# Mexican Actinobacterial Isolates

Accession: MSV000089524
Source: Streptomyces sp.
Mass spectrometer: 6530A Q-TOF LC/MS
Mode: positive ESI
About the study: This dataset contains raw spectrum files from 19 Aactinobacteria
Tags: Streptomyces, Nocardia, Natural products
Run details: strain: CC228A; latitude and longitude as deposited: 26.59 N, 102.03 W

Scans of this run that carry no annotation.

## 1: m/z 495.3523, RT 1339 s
259.168 100 | 83.082 40 | 267.126 21 | 329.234 14 | 325.246 14 | 109.106 14 | 71.081 12 | 221.127 9 | 423.319 8 | 265.162 7 | 213.115 6 | 171.115 3 | 123.112 3 | 186.111 3 | 329.290 3

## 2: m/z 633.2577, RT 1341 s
299.138 100 | 205.094 48 | 73.055 33 | 265.102 26 | 271.142 25 | 238.106 22 | 317.130 19 | 477.191 17 | 185.135 13 | 225.089 12 | 311.106 12 | 169.096 11 | 270.182 10 | 255.115 9 | 347.126 7 | 309.139 7 | 427.145 3 | 213.892 3 | 315.151 3

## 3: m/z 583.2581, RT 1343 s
297.130 100 | 367.174 14 | 238.104 12 | 279.111 12 | 159.067 9 | 271.140 8 | 95.089 8 | 434.186 8 | 317.161 8 | 171.087 7 | 540.232 7 | 350.909 7 | 203.107 7 | 435.192 7 | 239.101 7 | 223.114 6 | 266.076 6 | 225.139 5 | 523.248 5 | 281.071 5 | 479.239 4 | 333.151 3 | 269.122 3 | 305.140 2 | 213.098 2 | 405.203 2 | 565.256 2 | 418.172 2 | 386.344 2 | 451.030 1 | 495.198 1 | 267.114 1 | 493.178 1 | 451.073 1 | 405.245 1 | 226.141 1

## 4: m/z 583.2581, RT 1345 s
297.121 100 | 77.039 29 | 84.075 23 | 313.143 23 | 401.126 15 | 225.094 14 | 430.172 13 | 188.106 13 | 448.200 11 | 186.115 10 | 238.094 7 | 109.076 6 | 297.336 6 | 451.190 5 | 253.132 5 | 271.102 5 | 482.216 4 | 479.224 4 | 210.125 4 | 547.236 4 | 240.138 4 | 298.246 4 | 394.168 4 | 370.167 4 | 465.207 4 | 158.099 3 | 537.247 3 | 226.111 3 | 478.144 2 | 286.137 2 | 211.199 2 | 252.764 2 | 299.291 2 | 495.479 1

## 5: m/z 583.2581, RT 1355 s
297.124 100 | 266.140 16 | 209.107 13 | 509.216 13 | 245.147 9 | 451.196 9 | 267.101 9 | 436.198 8 | 548.192 7 | 565.237 7 | 270.113 7 | 190.106 7 | 374.150 6 | 271.160 5 | 285.122 5 | 237.103 5 | 253.120 5 | 373.137 5 | 403.155 5 | 320.133 5 | 388.146 5 | 493.189 4 | 224.102 4 | 405.669 3 | 463.227 3 | 407.243 3 | 430.794 3 | 374.197 2 | 332.177 2 | 466.938 2 | 300.247 2 | 462.217 1 | 270.253 1

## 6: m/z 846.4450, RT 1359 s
119.084 100 | 135.076 75 | 81.036 11 | 178.114 10 | 83.047 9 | 665.430 8 | 111.042 6 | 121.956 6 | 133.061 6 | 185.091 5 | 147.058 5 | 282.994 3 | 346.186 3 | 137.165 2 | 131.086 1 | 91.058 1

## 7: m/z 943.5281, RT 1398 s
71.048 100 | 159.019 58 | 180.197 37 | 163.153 37 | 423.361 26 | 217.193 26 | 121.096 21 | 423.400 17 | 201.170 15 | 109.101 14 | 331.183 13 | 215.182 11 | 348.238 9 | 147.819 9 | 97.027 8 | 340.981 7 | 339.257 6

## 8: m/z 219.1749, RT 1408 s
219.176 100 | 203.139 35 | 57.065 19 | 135.122 11 | 123.073 9 | 119.091 5 | 90.917 3

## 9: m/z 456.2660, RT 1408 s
69.071 100 | 127.107 37 | 229.151 35 | 337.025 35 | 109.104 22 | 202.102 18 | 371.993 15 | 109.138 4 | 127.163 3

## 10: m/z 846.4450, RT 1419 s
119.085 100 | 135.080 45 | 107.082 13 | 156.095 8 | 91.048 7 | 129.054 6 | 85.030 5 | 83.049 4 | 99.042 4 | 105.067 4 | 111.044 4 | 69.034 4 | 87.043 3 | 147.062 3 | 157.097 2 | 263.129 1 | 57.031 1 | 133.067 1

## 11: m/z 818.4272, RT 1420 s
119.085 100 | 135.083 40 | 111.045 29 | 129.055 19 | 281.141 13 | 69.029 13 | 115.031 13 | 133.069 11 | 57.070 11 | 231.069 8 | 331.123 8 | 53.038 7 | 87.042 6 | 437.178 6 | 331.199 6 | 215.100 5 | 175.008 5 | 345.008 4 | 91.053 3 | 251.137 3 | 331.967 2 | 438.298 2 | 437.246 1 | 282.318 1

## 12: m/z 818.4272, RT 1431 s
119.084 100 | 135.081 43 | 340.309 11 | 104.063 11 | 331.138 9 | 69.036 6 | 739.347 6 | 61.027 5 | 478.825 2 | 107.081 2

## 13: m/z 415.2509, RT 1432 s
119.086 100 | 135.080 23 | 107.086 23 | 133.071 6 | 104.062 4 | 91.053 4 | 85.029 4 | 129.051 4 | 111.042 3 | 83.049 3 | 120.089 3 | 99.046 3 | 103.054 2 | 69.034 2 | 57.033 1 | 156.088 1 | 209.140 1 | 55.019 1 | 145.092 1 | 61.028 1

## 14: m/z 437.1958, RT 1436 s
437.193 100 | 109.099 38 | 303.112 12 | 204.127 3 | 193.863 2

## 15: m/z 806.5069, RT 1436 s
119.085 100 | 135.081 31 | 69.033 14 | 83.049 12 | 107.090 7 | 140.040 6 | 344.352 6 | 344.280 6 | 187.132 5 | 91.054 3 | 57.035 3 | 119.877 2 | 116.063 2 | 81.031 2 | 247.091 2 | 207.795 2 | 120.872 1 | 61.026 1 | 628.226 1 | 422.232 1 | 111.043 1

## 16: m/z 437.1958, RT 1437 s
437.195 100 | 109.096 13 | 127.113 11 | 432.918 10

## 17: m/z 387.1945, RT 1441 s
175.013 100 | 331.127 54 | 231.072 24 | 176.225 23 | 57.075 21 | 275.062 20 | 55.051 12 | 175.206 12 | 83.048 9 | 175.073 7 | 328.802 6

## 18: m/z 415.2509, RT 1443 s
119.086 100 | 135.081 22 | 107.083 19 | 85.027 9 | 69.034 8 | 81.035 3 | 103.037 3 | 87.044 3 | 61.030 2 | 73.025 2 | 91.043 2 | 57.028 2 | 133.066 1 | 116.930 1 | 129.055 1

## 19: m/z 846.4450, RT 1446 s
119.085 100 | 135.080 18 | 107.087 12 | 69.034 11 | 129.053 8 | 133.063 5 | 83.049 5 | 87.047 3 | 57.033 2

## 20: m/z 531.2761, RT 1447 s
119.086 100 | 133.066 15 | 81.033 11 | 111.044 7 | 69.033 6 | 129.052 6 | 235.139 3 | 120.078 3 | 117.947 2 | 117.068 2 | 135.079 2 | 157.091 1 | 394.104 1

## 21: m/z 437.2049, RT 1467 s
109.096 100 | 127.105 84 | 57.032 28 | 201.164 10

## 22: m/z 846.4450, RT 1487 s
119.086 100 | 135.079 37 | 111.043 15 | 107.084 13 | 175.107 9 | 91.051 7 | 147.067 6 | 129.049 6 | 133.063 6 | 707.030 5 | 105.066 4 | 135.880 4 | 281.141 3 | 125.016 3 | 85.026 2 | 203.106 2

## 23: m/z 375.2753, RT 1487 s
109.099 100 | 127.110 43 | 135.115 15 | 123.114 13 | 153.127 12 | 285.224 11 | 67.053 8 | 75.061 3 | 128.112 2 | 107.086 2

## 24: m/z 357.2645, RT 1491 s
109.099 100 | 127.110 80 | 67.054 56 | 283.130 51 | 81.065 49 | 93.067 31 | 171.014 13 | 133.100 13 | 203.112 13 | 255.127 13 | 108.918 10 | 102.087 8 | 324.941 6

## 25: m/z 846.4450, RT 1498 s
119.086 100 | 135.081 45 | 83.048 14 | 85.031 8 | 103.039 4 | 107.080 3 | 69.036 3 | 71.049 2 | 295.894 1 | 147.070 1 | 325.103 1

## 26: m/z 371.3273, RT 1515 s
268.268 100 | 58.067 13 | 109.102 11 | 252.859 6 | 269.334 4 | 191.170 2 | 152.016 2 | 81.068 2 | 84.101 2 | 267.156 1

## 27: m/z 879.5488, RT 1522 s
299.259 100 | 137.129 14 | 81.069 12 | 57.067 9 | 109.100 8 | 71.082 7 | 57.034 7 | 123.113 6 | 243.233 6 | 198.055 6 | 597.295 4 | 268.263 3 | 85.108 3 | 205.192 3 | 299.911 2 | 69.069 2 | 647.412 2 | 299.994 2 | 301.753 2 | 616.144 2 | 266.236 2 | 95.083 1 | 300.240 1 | 129.123 1 | 597.372 1 | 83.084 1

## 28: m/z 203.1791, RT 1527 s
95.082 100 | 109.105 55 | 123.116 46 | 81.073 35 | 133.103 32 | 119.082 32 | 67.050 27 | 147.114 23 | 105.068 19 | 121.099 19 | 129.074 18 | 161.128 17 | 175.144 15 | 93.069 11 | 71.086 11 | 79.054 9 | 203.175 4 | 123.959 4

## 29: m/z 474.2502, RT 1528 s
119.085 100 | 73.031 14 | 133.057 11 | 53.036 10 | 299.202 9 | 83.048 9 | 456.333 9 | 95.084 8 | 222.161 7 | 328.267 5 | 189.074 5 | 147.111 3

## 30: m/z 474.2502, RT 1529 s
119.086 100 | 59.050 30 | 107.081 22 | 111.044 19 | 69.032 17 | 311.258 17 | 135.078 14 | 133.060 10 | 109.145 9 | 428.158 8 | 190.129 7 | 398.104 5

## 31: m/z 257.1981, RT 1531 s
102.089 100 | 242.161 62 | 57.073 56 | 202.098 53 | 239.178 48 | 169.100 45 | 67.053 37 | 143.092 36 | 81.070 29 | 227.138 26 | 197.122 16 | 199.140 15 | 161.986 14 | 95.082 9 | 124.112 8 | 119.085 8 | 123.116 7 | 240.960 7 | 83.084 5 | 202.250 4

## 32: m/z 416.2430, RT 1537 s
119.084 100 | 300.139 26 | 120.089 22 | 95.089 17 | 113.060 12 | 299.107 12 | 324.125 10 | 135.076 10 | 323.233 9 | 256.742 5

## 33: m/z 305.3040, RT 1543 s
91.055 100 | 212.239 88 | 92.058 84 | 58.064 71 | 213.243 61 | 305.305 44 | 286.278 20 | 66.046 8 | 209.863 3 | 216.851 3 | 66.072 2 | 212.039 2

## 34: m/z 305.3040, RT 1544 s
91.053 100 | 305.308 60 | 213.236 60 | 92.059 41 | 212.235 37 | 58.064 19 | 59.063 10 | 227.140 6 | 65.032 4 | 213.834 2

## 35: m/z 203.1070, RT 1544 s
161.093 100 | 133.100 26 | 174.054 13 | 146.062 4

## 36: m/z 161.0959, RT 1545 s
161.096 100 | 146.071 14 | 105.067 11 | 78.050 6 | 121.059 4 | 133.056 3 | 133.111 1

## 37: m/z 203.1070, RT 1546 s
161.094 100 | 103.052 31 | 147.119 15 | 129.073 11

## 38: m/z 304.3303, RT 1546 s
91.054 100 | 212.238 64 | 58.065 32 | 213.237 2 | 85.104 1 | 99.044 1

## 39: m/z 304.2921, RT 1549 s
91.054 100 | 212.237 65 | 58.065 22 | 136.111 3 | 85.100 2 | 92.054 1

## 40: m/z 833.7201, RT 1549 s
745.704 100 | 364.993 56 | 603.770 49 | 464.870 45 | 617.767 35 | 323.967 34 | 590.774 32 | 618.788 30 | 366.978 28 | 322.957 27 | 152.066 25 | 440.064 24 | 476.887 23 | 337.978 22 | 123.116 21 | 363.678 17 | 462.866 16 | 730.674 16 | 576.749 14 | 365.971 12 | 336.959 12 | 746.324 12 | 321.953 11 | 490.859 10 | 363.980 9 | 728.204 8 | 207.053 7 | 619.904 7 | 366.114 6 | 603.239 6 | 603.852 4 | 366.151 4 | 348.700 3 | 84.044 3
